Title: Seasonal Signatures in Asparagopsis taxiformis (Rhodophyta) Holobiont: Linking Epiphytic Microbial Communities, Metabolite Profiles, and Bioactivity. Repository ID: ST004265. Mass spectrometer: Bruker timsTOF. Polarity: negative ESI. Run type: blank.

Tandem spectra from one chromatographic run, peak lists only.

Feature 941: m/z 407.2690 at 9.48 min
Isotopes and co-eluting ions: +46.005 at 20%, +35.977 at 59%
389.2550=1000, 407.2667=414, 390.2578=339, 389.2234=53, 391.2338=47

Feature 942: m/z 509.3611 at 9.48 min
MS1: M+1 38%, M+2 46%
126.9034=1000

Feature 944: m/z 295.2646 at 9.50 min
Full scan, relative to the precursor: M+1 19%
295.2649=1000

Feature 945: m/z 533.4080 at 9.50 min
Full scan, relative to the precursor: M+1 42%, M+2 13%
473.3864=1000, 474.3875=295, 126.9055=108, 475.3901=100, 219.0868=74

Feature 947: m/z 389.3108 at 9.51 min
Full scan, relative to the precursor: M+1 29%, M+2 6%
329.2879=1000, 330.2862=737

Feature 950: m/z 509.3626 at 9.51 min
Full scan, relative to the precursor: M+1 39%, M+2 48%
363.1839=1000, 126.9042=896

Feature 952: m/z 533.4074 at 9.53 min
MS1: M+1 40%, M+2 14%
473.3864=1000, 474.3882=405, 126.9055=134, 475.3923=81

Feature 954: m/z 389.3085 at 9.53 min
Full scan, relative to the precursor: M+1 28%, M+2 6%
329.2926=1000

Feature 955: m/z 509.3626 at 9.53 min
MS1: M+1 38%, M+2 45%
433.2625=1000, 126.9060=759

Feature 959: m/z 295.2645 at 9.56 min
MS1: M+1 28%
295.2653=1000, 236.1073=156

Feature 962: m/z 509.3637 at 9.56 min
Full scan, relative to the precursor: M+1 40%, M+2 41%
116.9281=1000, 365.1878=913

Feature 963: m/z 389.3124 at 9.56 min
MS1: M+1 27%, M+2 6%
329.2902=1000

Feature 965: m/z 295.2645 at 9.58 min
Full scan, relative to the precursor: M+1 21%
295.2639=1000, 136.7731=31

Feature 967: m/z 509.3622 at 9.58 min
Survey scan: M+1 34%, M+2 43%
433.2596=1000

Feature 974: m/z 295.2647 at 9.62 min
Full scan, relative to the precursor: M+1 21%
295.2645=1000, 277.2581=19

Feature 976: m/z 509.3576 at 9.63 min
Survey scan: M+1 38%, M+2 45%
509.2596=1000

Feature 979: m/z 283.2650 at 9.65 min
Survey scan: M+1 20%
283.2634=1000

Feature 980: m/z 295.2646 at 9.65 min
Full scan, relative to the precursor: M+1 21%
295.2654=1000, 194.9221=29

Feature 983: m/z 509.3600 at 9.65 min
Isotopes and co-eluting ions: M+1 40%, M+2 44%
363.1874=1000

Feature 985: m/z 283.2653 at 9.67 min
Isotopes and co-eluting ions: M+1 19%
283.2652=1000, 282.2540=149

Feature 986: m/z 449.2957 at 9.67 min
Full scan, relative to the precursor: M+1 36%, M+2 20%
363.1840=1000, 433.2584=425, 364.1881=405, 405.2821=145, 365.1952=140, 434.2638=120

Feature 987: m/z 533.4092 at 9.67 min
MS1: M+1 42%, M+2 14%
473.3855=1000, 474.3861=408, 475.3831=90, 126.9054=68, 416.4040=36, 457.3539=29

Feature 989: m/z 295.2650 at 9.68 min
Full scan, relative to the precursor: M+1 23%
295.2645=1000, 140.1129=23

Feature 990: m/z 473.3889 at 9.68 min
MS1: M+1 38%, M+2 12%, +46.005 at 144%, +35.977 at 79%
473.3825=1000, 387.2771=202, 219.0890=197, 457.3622=141

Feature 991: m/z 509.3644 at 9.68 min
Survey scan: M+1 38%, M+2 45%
363.1890=1000, 433.2582=909

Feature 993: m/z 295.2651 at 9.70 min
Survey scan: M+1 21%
295.2646=1000, 295.2848=14

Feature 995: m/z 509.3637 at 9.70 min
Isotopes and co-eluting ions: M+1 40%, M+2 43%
363.1801=1000, 364.1889=975

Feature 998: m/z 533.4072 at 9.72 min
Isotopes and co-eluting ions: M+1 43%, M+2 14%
473.3855=1000, 474.3882=309, 475.3875=76, 457.3501=36, 126.9018=32, 472.5671=27

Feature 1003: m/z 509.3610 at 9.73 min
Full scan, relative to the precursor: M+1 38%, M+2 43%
138.0569=1000, 433.2630=936, 126.9013=873

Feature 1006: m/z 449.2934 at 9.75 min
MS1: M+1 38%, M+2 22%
363.1866=1000, 433.2626=833, 364.1851=560, 434.2650=375, 365.1875=171, 435.2632=154

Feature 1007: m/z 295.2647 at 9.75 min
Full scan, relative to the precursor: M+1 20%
295.2651=1000, 236.9201=17

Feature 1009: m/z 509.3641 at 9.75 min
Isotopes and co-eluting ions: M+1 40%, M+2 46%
433.2585=1000, 363.1862=778, 111.1661=542

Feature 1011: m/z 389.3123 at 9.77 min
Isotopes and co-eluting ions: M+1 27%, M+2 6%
295.2658=1000, 329.2882=969

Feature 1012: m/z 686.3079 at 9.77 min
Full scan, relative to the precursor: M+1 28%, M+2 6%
641.5696=1000, 642.5793=673, 296.2607=509

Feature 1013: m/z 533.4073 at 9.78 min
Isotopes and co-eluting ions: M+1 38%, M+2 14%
473.3855=1000, 474.3875=376, 475.3841=174, 126.9055=149

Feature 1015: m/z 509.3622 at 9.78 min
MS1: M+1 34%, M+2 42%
509.2676=1000

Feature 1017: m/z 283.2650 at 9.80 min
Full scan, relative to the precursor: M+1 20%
283.2650=1000, 282.2542=126

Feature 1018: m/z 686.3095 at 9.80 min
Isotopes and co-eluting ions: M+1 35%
641.5792=1000, 642.5813=310, 126.9047=252

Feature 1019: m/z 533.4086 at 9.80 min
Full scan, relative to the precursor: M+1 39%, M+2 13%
473.3843=1000, 474.3887=290, 475.3895=108, 126.9043=58, 219.0847=41, 457.3563=22

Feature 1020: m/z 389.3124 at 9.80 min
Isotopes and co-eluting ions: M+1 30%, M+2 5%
329.2880=1000, 126.9041=821
